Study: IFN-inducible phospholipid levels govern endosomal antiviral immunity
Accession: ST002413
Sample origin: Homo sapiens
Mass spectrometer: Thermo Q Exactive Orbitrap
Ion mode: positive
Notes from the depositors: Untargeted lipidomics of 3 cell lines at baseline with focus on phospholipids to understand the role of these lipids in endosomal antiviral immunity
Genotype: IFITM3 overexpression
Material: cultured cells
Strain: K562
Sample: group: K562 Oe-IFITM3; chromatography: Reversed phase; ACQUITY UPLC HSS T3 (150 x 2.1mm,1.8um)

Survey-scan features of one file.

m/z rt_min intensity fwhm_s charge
652.4404 1.96 6.9e3 9 -
142.0865 1.96 6.7e3 18 -
760.1757 1.96 6.5e3 4 -
261.1123 1.99 2.0e4 4 -
222.0552 1.99 2.4e4 121 -
132.1333 1.99 9.7e3 9 -
255.9649 1.99 6.5e3 109 -
136.0217 2.02 1.3e4 13 -
316.8874 2.02 1.1e4 96 -
293.9075 2.02 6.8e3 53 -
298.0730 2.02 6.3e3 33 -
181.0147 2.02 4.4e4 282 -
183.0617 2.02 3.6e4 166 -
197.1539 2.02 1.0e4 448 -
730.4896 2.02 8.7e3 5 3
215.1646 2.02 6.7e3 36 -
334.9341 2.02 6.5e3 49 -
413.8665 2.02 6.0e3 22 -
715.8149 2.05 6.5e3 9 -
200.0231 2.06 2.6e4 280 -
166.0516 2.06 1.2e4 128 -
808.5402 2.08 6.7e3 13 -
315.8896 2.09 1.3e4 51 -
262.2379 2.09 1.2e4 5 -
442.3380 2.09 1.1e4 5 -
701.1392 2.09 8.4e3 5 -
240.0658 2.09 6.8e3 45 -
128.1203 2.09 5.9e3 46 -
168.1387 2.11 1.5e4 7 -
132.1333 2.11 1.1e4 25 -
236.9950 2.11 9.0e3 97 -
180.0448 2.11 7.6e3 128 -
202.1592 2.11 6.0e3 61 -
284.0929 2.12 3.6e4 5 -
283.0954 2.12 3.2e4 5 -
403.1391 2.12 2.9e4 4 -
265.1226 2.12 1.9e4 2 -
297.9169 2.12 1.6e4 89 -
155.1481 2.12 1.0e4 19 -
686.7981 2.12 8.6e3 5 -
337.8714 2.14 8.0e3 115 -
701.4734 2.14 6.5e3 7 -
294.9406 2.14 6.1e3 67 -
152.0708 2.14 5.9e3 24 -
236.9571 2.15 2.7e4 133 -
172.9758 2.15 2.2e4 234 -
395.8198 2.15 8.9e3 71 -
335.9924 2.15 6.6e3 43 -
275.9349 2.17 7.6e3 77 -
255.2067 2.18 1.1e4 36 -
750.1712 2.18 8.5e3 6 -
278.9921 2.18 8.0e3 148 -
857.5706 2.18 6.9e3 5 -
185.0592 2.18 6.5e3 101 -
272.2222 2.18 6.3e3 11 -
230.1753 2.18 5.9e3 5 -
165.0511 2.20 8.4e4 164 -
158.0127 2.20 4.0e4 203 -
241.0495 2.20 1.2e4 157 -
229.1994 2.20 1.0e4 32 -
229.1800 2.20 7.7e3 93 -
259.0968 2.21 1.3e4 281 -
515.0080 2.21 7.5e3 97 -
166.0865 2.21 6.7e3 38 -
163.0755 2.21 6.3e3 25 -
433.1497 2.23 3.2e4 4 -
186.0797 2.24 1.9e4 232 -
516.2090 2.24 1.4e4 55 -
279.0420 2.24 9.4e3 106 -
127.1270 2.24 8.5e3 31 -
735.1617 2.24 7.2e3 5 3
225.1964 2.26 1.0e4 9 -
199.0392 2.27 7.8e4 250 1
357.9139 2.27 9.2e3 86 -
294.9054 2.27 8.4e3 56 -
706.1454 2.27 8.2e3 4 -
720.4859 2.27 6.7e3 8 -
140.0020 2.30 1.0e5 263 -
176.9832 2.30 3.2e4 209 -
199.0756 2.30 2.4e4 236 -
167.0487 2.30 1.3e4 128 -
159.9701 2.30 1.1e4 219 -
139.0868 2.30 8.0e3 208 -
185.1287 2.30 7.6e3 252 -
221.1539 2.30 7.1e3 225 -
520.3330 2.30 6.8e3 49 -
691.1353 2.30 6.0e3 5 -
182.0319 2.32 2.4e4 236 -
156.0093 2.32 6.7e3 177 -
217.9505 2.33 8.6e3 137 -
183.0981 2.33 7.5e3 145 -
230.2117 2.35 1.7e4 4 -
175.9854 2.35 1.4e4 192 -
509.2070 2.36 2.7e4 4 -
185.0216 2.36 1.0e4 119 -
471.1313 2.38 1.3e4 4 -
140.9914 2.39 1.1e4 257 -
500.3799 2.39 8.8e3 6 -
193.1589 2.39 8.2e3 95 -
769.5187 2.39 7.8e3 8 -
157.9885 2.39 6.4e3 117 -
266.1752 2.41 6.1e4 4 -
201.0025 2.41 3.3e4 300 -
259.9611 2.41 1.2e4 115 -
127.1281 2.41 5.9e3 19 -
401.1598 2.42 5.8e3 6 -
141.1341 2.45 7.4e3 17 -
175.1483 2.45 7.1e3 111 -
202.9943 2.47 1.9e4 256 -
300.9135 2.47 1.3e4 137 -
278.9316 2.47 1.3e4 140 -
201.0723 2.47 6.5e3 71 -
156.1603 2.48 6.6e3 9 -
253.1803 2.50 6.5e3 60 -
241.0861 2.54 5.7e4 232 1
157.9747 2.54 2.2e4 276 -
315.2644 2.54 2.0e4 4 -
155.1480 2.54 1.1e4 40 -
241.0258 2.54 9.7e3 150 -
185.0859 2.54 6.2e3 49 -
235.1695 2.54 6.1e3 61 -
228.1961 2.56 8.0e4 43 -
250.1779 2.56 3.5e4 29 -
286.2491 2.56 1.9e4 27 -
132.1333 2.56 1.2e4 27 -
211.1695 2.56 9.3e3 316 -
168.1022 2.56 5.9e3 15 -
182.1542 2.57 7.2e3 23 -
403.1753 2.59 1.0e4 4 -
283.1178 2.60 1.6e4 4 -
299.9157 2.60 7.8e3 145 -
191.0704 2.60 6.9e3 39 -
298.0729 2.60 6.7e3 78 -
256.9606 2.62 1.2e4 110 -
255.1955 2.65 1.2e4 504 -
171.1129 2.65 7.9e3 237 -
141.0914 2.65 6.4e3 11 -
237.1850 2.68 1.2e4 458 -
239.1643 2.68 6.0e3 45 -
204.0902 2.69 7.2e3 64 -
400.3504 2.69 5.9e3 29 -
204.1749 2.72 6.3e3 22 -
409.1624 2.74 4.6e4 4 1
258.8891 2.74 6.6e3 135 -
169.1225 2.74 6.2e3 15 -
404.2071 2.75 5.1e4 4 1
425.1363 2.75 4.5e4 4 -
474.2852 2.75 1.4e4 4 -
230.1753 2.75 6.0e3 23 -
314.2693 2.77 6.8e3 163 -
558.4214 2.77 6.1e3 5 -
238.0154 2.78 2.3e4 144 -
240.0657 2.78 6.8e3 12 -
182.1654 2.78 6.6e3 39 -
351.0016 2.78 6.2e3 13 -
244.9541 2.78 6.2e3 6 -
237.9902 2.81 1.3e4 120 -
243.1190 2.81 9.8e3 159 -
199.9956 2.81 8.2e3 7 -
166.0865 2.81 6.1e3 46 -
141.9893 2.84 8.5e3 223 -
239.9779 2.84 7.9e3 119 -
225.1487 2.90 2.7e4 5 -
277.9337 2.90 7.9e3 128 -
202.0005 2.90 7.8e3 122 -
384.3345 2.90 6.6e3 91 -
126.0914 2.90 5.9e3 17 -
273.1675 2.90 5.8e3 20 -
141.1340 2.93 9.1e3 27 -
403.1755 2.96 1.9e4 4 -
283.1178 2.96 1.4e4 4 -
244.1396 3.00 2.8e4 289 -
132.1333 3.00 1.4e4 26 -
141.1329 3.00 1.1e4 104 -
235.1695 3.00 6.1e3 53 -
477.3805 3.02 4.9e4 4 -
463.3646 3.02 4.3e4 4 1
393.2860 3.02 1.9e4 4 -
376.2597 3.02 1.7e4 4 -
201.0723 3.02 6.3e3 29 -
353.2226 3.03 3.1e4 4 -
272.2220 3.03 8.1e3 73 -
240.0657 3.03 6.6e3 13 -
177.0436 3.06 1.5e4 277 -
127.1280 3.06 6.6e3 41 -
260.0809 3.09 1.4e4 276 -
258.2068 3.09 7.1e3 4 -
257.0211 3.09 6.4e3 95 -
200.0042 3.11 2.2e4 257 -
285.2256 3.11 1.0e4 161 -
207.1382 3.12 6.1e3 104 -
172.1697 3.17 1.1e5 4 1
158.0490 3.17 4.9e4 337 -
300.2020 3.21 8.6e3 208 -
200.0425 3.21 6.1e3 22 -
141.1340 3.23 8.7e3 9 -
126.0914 3.23 7.0e3 18 -
246.2430 3.24 2.8e4 7 -
471.3073 3.26 2.0e4 4 -
158.9726 3.27 5.9e4 333 -
